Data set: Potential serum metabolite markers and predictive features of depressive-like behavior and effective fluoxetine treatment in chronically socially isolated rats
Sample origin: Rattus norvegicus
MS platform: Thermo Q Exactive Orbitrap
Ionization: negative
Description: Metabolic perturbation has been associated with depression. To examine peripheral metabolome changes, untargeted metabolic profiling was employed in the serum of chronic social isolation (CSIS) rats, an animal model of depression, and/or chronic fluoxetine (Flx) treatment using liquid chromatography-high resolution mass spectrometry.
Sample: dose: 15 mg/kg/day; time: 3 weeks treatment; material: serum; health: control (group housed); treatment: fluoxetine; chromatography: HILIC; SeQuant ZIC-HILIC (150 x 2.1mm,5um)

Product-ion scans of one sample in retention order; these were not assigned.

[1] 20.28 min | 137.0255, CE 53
# M/Z	norm. int.
93.036	999
126.987	288
122.998	240

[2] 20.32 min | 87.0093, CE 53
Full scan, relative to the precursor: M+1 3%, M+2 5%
# M/Z	norm. int.
87.009	999
84.414	225
79.933	204
55.754	170
53.163	164

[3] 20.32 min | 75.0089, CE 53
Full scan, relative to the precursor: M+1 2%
# M/Z	norm. int.
75.009	999
54.848	103
56.073	91
52.270	90

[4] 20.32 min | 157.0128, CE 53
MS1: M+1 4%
# M/Z	norm. int.
89.025	999
76.658	285
78.736	272
72.905	253
74.845	249
150.775	241
58.431	231
56.822	230
123.969	227
124.666	211
66.669	194

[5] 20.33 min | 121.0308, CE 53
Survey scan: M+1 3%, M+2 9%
# M/Z	norm. int.
121.031	999
78.094	274
78.107	234
52.068	226

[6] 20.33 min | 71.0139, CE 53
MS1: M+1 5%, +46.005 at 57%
# M/Z	norm. int.
71.014	999
52.518	397

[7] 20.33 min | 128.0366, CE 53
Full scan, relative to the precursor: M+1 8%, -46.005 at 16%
# M/Z	norm. int.
116.130	999
93.366	861
76.794	817
99.712	792
62.092	774
93.078	750
59.654	746
56.882	703

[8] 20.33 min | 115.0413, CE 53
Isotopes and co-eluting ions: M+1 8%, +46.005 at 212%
# M/Z	norm. int.
107.246	999
100.492	982
89.651	934
99.683	924
62.299	867
53.536	746
61.212	724

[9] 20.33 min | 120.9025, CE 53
# M/Z	norm. int.
92.829	999
91.978	977
55.078	949
67.303	903

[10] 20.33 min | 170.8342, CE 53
# M/Z	norm. int.
81.367	999
78.141	972
147.772	933
53.937	769
52.771	717

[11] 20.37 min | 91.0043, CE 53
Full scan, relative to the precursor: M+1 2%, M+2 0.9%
# M/Z	norm. int.
50.678	999
72.514	991
58.205	876

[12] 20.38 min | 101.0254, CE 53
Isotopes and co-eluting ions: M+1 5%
# M/Z	norm. int.
73.030	999
66.940	882
57.913	817
70.953	802
